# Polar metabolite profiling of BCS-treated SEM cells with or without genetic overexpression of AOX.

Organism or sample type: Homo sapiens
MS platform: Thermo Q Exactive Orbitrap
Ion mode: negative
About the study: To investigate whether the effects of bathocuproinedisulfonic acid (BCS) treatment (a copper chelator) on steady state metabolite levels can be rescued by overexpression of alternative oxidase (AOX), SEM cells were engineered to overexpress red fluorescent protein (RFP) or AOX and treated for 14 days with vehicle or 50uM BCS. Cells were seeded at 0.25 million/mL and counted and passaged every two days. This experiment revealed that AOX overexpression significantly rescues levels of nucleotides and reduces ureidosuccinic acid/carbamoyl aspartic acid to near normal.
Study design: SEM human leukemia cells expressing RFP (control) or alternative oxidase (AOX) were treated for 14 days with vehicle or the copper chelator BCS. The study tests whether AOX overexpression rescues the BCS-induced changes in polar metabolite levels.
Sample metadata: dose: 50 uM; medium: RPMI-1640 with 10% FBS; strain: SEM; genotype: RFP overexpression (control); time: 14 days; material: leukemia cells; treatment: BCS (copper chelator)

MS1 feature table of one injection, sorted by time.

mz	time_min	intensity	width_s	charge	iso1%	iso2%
306.842	4.85	9.6e5	4	-	-	-
243.988	4.89	9.9e5	66	-	-	-
307.015	4.97	1.1e6	9	-	-	-
263.972	5.00	1.2e6	22	-	-	-
278.997	5.00	5.7e5	7	-	-	-
395.758	5.07	1.1e6	12	-	-	-
353.975	5.09	1.2e6	20	-	-	-
174.099	5.09	1.2e6	9	-	-	-
260.013	5.11	1.0e6	6	-	-	-
247.977	5.12	1.1e6	10	-	-	-
307.128	5.12	9.6e5	11	-	-	-
246.985	5.16	9.9e5	7	-	-	-
367.009	5.19	9.9e5	4	-	-	-
307.128	5.26	1.1e6	7	-	-	-
259.095	5.26	8.5e5	6	-	-	-
260.021	5.28	5.2e5	6	-	-	-
228.008	5.29	1.3e6	51	-	-	-
140.990	5.29	1.1e6	6	-	-	-
275.013	5.34	9.5e5	25	-	-	-
399.960	5.36	9.8e5	6	-	-	-
259.949	5.36	6.3e5	7	-	-	-
88.218	5.36	1.0e6	9	-	-	-
260.013	5.38	9.6e5	10	-	-	-
396.176	5.39	1.2e6	7	-	-	-
307.128	5.48	1.1e6	15	-	-	-
263.973	5.53	8.6e5	6	-	-	-
197.737	5.53	8.6e5	9	-	-	-
228.008	5.56	1.1e6	9	-	-	-
138.942	5.61	1.1e6	20	-	-	-
241.974	5.61	9.5e5	9	-	-	-
243.988	5.62	7.9e5	20	-	-	-
246.985	5.65	1.0e6	10	-	-	-
310.977	5.68	8.5e5	7	-	-	-
399.960	5.68	8.5e5	4	-	-	-
258.099	5.70	9.6e5	6	-	-	-
586.993	5.70	1.3e6	24	-	-	-
214.009	5.70	9.5e5	6	-	-	-
353.976	5.70	8.0e5	5	-	-	-
244.007	5.70	6.2e5	3	-	-	-
379.978	5.75	1.2e6	16	-	-	-
319.003	5.75	6.7e5	4	-	-	-
297.047	5.75	3.7e5	13	-	-	-
93.034	5.75	3.7e5	16	-	-	-
587.995	5.75	3.2e5	18	-	-	-
595.985	5.77	2.3e5	12	-	-	-
165.997	5.78	7.1e5	22	-	-	-
352.015	5.78	6.3e5	61	-	-	-
625.951	5.78	5.1e5	17	-	-	-
139.998	5.78	2.6e5	7	-	-	-
382.983	5.78	2.1e5	11	-	-	-
246.005	5.78	1.6e5	8	-	-	-
249.149	5.78	1.5e5	4	-	-	-
225.034	5.78	1.2e5	4	-	-	-
286.919	5.80	7.5e5	28	-	-	-
273.999	5.80	1.1e6	21	-	-	-
178.992	5.80	7.8e5	19	-	-	-
122.025	5.80	6.3e5	37	-	-	-
813.926	5.80	5.2e5	7	-	-	-
169.000	5.80	3.3e5	19	-	-	-
348.996	5.80	3.0e5	34	-	-	-
198.986	5.80	2.6e5	28	-	-	-
151.040	5.80	2.3e5	44	-	-	-
294.993	5.80	1.9e5	27	-	-	-
588.990	5.80	1.6e5	15	-	-	-
278.983	5.80	1.5e5	9	-	-	-
394.746	5.82	2.7e5	4	-	-	-
297.154	5.82	6.9e4	4	-	-	-
87.045	5.83	4.2e5	46	-	-	-
170.020	5.83	4.0e5	7	-	-	-
166.054	5.83	3.4e5	22	-	-	-
161.036	5.83	3.3e5	34	-	-	-
95.980	5.83	2.2e5	7	-	-	-
322.981	5.83	1.3e5	10	-	-	-
168.008	5.85	6.4e5	18	-	-	-
776.963	5.85	3.0e5	7	-	-	-
458.903	5.85	3.0e5	75	-	-	-
321.001	5.85	2.2e5	40	-	-	-
584.977	5.85	2.1e5	6	-	-	-
241.020	5.85	1.7e5	6	-	-	-
472.943	5.85	1.4e5	12	-	-	-
135.945	5.85	1.3e5	10	-	-	-
626.955	5.87	1.3e5	12	-	-	-
226.018	5.87	2.7e5	3	-	-	-
230.019	5.87	1.4e5	6	-	-	-
242.176	5.87	1.4e5	14	-	-	-
200.986	5.87	1.4e5	12	-	-	-
255.062	5.87	9.8e4	9	-	-	-
247.025	5.87	7.8e4	7	-	-	-
233.155	5.90	3.2e5	146	-	-	-
129.056	5.90	3.1e5	46	-	-	-
339.200	5.90	1.5e5	40	-	-	-
371.066	5.90	1.5e5	10	-	-	-
291.007	5.90	1.4e5	6	-	-	-
167.988	5.90	1.3e5	13	-	-	-
80.779	5.90	8.2e4	6	-	-	-
105.019	5.92	4.9e5	46	-	-	-
108.003	5.92	3.1e5	7	-	-	-
84.332	5.92	3.0e5	12	-	-	-
137.036	5.92	2.5e5	44	-	-	-
154.996	5.92	2.5e5	6	-	-	-
369.003	5.92	2.2e5	22	-	-	-
137.024	5.92	1.9e5	7	-	-	-
145.051	5.92	1.8e5	7	-	-	-
98.025	5.92	1.7e5	12	-	-	-
294.179	5.92	1.3e5	10	-	-	-
156.996	5.92	1.2e5	13	-	-	-
158.998	5.92	1.0e5	10	-	-	-
95.014	5.92	9.5e4	9	-	-	-
159.066	5.92	8.9e4	9	-	-	-
127.040	5.92	8.2e4	6	-	-	-
363.180	5.92	7.5e4	4	-	-	-
246.023	5.95	4.8e5	58	-	-	-
171.103	5.95	3.5e5	42	-	-	-
88.004	5.95	2.4e5	40	-	-	-
144.030	5.95	2.3e5	33	-	-	-
229.976	5.95	2.2e5	9	-	-	-
166.015	5.95	2.1e5	19	-	-	-
201.982	5.95	1.5e5	6	-	-	-
245.039	5.95	9.1e4	5	-	-	-
96.009	5.95	8.6e4	6	-	-	-
125.007	5.95	7.3e4	6	-	-	-
349.014	5.95	6.5e4	16	-	-	-
185.082	5.97	2.0e5	40	-	-	-
222.982	5.97	1.1e5	7	-	-	-
259.969	5.97	7.0e4	6	-	-	-
608.975	5.99	9.1e4	22	-	-	-
230.990	6.00	8.2e5	3	-	-	-
394.987	6.00	6.1e5	16	-	-	-
87.885	6.00	5.0e5	4	-	-	-
257.967	6.00	4.8e5	10	-	-	-
293.176	6.00	4.5e5	83	-	-	-
242.982	6.00	4.5e5	3	-	-	-
289.037	6.00	3.9e5	6	-	-	-
245.981	6.00	3.7e5	3	-	-	-
395.167	6.00	3.5e5	7	-	-	-
311.169	6.00	2.9e5	30	-	-	-
257.872	6.00	2.4e5	3	-	-	-
229.958	6.00	1.9e5	3	-	-	-
87.996	6.00	1.5e5	7	-	-	-
428.934	6.00	1.4e5	4	-	-	-
193.024	6.00	1.3e5	18	-	-	-
146.018	6.00	1.2e5	16	-	-	-
288.041	6.00	1.1e5	3	-	-	-
372.956	6.00	1.0e5	14	-	-	-
113.024	6.00	9.9e4	24	-	-	-
333.019	6.00	9.7e4	6	-	-	-
269.212	6.00	9.2e4	7	-	-	-
372.026	6.00	8.9e4	10	-	-	-
198.060	6.00	8.8e4	6	-	-	-
244.007	6.00	8.0e4	5	-	-	-
243.990	6.00	7.6e4	6	-	-	-
298.048	6.00	7.4e4	9	-	-	-
278.983	6.00	7.1e4	3	-	-	-
301.011	6.00	6.0e4	6	-	-	-
248.973	6.02	4.8e5	85	-	-	-
226.996	6.02	4.3e5	25	-	-	-
364.052	6.02	4.3e5	14	1	17	-
219.015	6.02	3.1e5	10	-	-	-
84.332	6.02	2.9e5	6	-	-	-
348.029	6.02	2.2e5	13	-	-	-
509.034	6.02	1.7e5	18	-	-	-
131.023	6.02	1.6e5	24	-	-	-
776.962	6.02	1.4e5	9	-	-	-
563.008	6.02	1.3e5	46	-	-	-
158.127	6.02	1.3e5	40	-	-	-
141.019	6.02	1.2e5	6	-	-	-
418.044	6.02	1.0e5	9	-	-	-
469.010	6.02	9.9e4	12	-	-	-
173.082	6.02	9.8e4	13	-	-	-
84.444	6.02	9.0e4	6	-	-	-
389.018	6.02	8.7e4	10	-	-	-
580.999	6.02	6.1e4	6	-	-	-
422.003	6.04	1.6e5	13	-	-	-
232.007	6.04	6.6e4	7	-	-	-
390.036	6.05	1.0e6	25	-	-	-
87.009	6.05	8.0e5	13	-	-	-
192.023	6.05	6.2e5	34	-	-	-
174.012	6.05	4.2e5	28	-	-	-
373.022	6.05	2.6e5	24	-	-	-
148.033	6.05	2.4e5	28	-	-	-
88.988	6.05	1.8e5	28	-	-	-
573.031	6.05	1.6e5	21	-	-	-
144.111	6.05	1.3e5	34	-	-	-
135.945	6.05	8.5e4	12	-	-	-
377.054	6.05	8.2e4	3	-	-	-
362.813	6.05	7.1e4	20	-	-	-
183.103	6.05	5.9e4	6	-	-	-
204.012	6.05	5.7e4	6	-	-	-
365.035	6.07	3.0e5	18	-	-	-
83.014	6.07	7.6e5	25	-	-	-
71.014	6.07	5.7e5	27	-	-	-
115.004	6.07	3.4e5	30	-	-	-
127.004	6.07	2.6e5	15	-	-	-
124.988	6.07	1.8e5	27	-	-	-
103.004	6.07	1.6e5	7	-	-	-
415.009	6.07	1.4e5	27	-	-	-
199.098	6.07	1.1e5	7	-	-	-
394.745	6.07	8.8e4	6	-	-	-
265.148	6.07	8.5e4	27	-	-	-
136.101	6.07	7.8e4	6	-	-	-
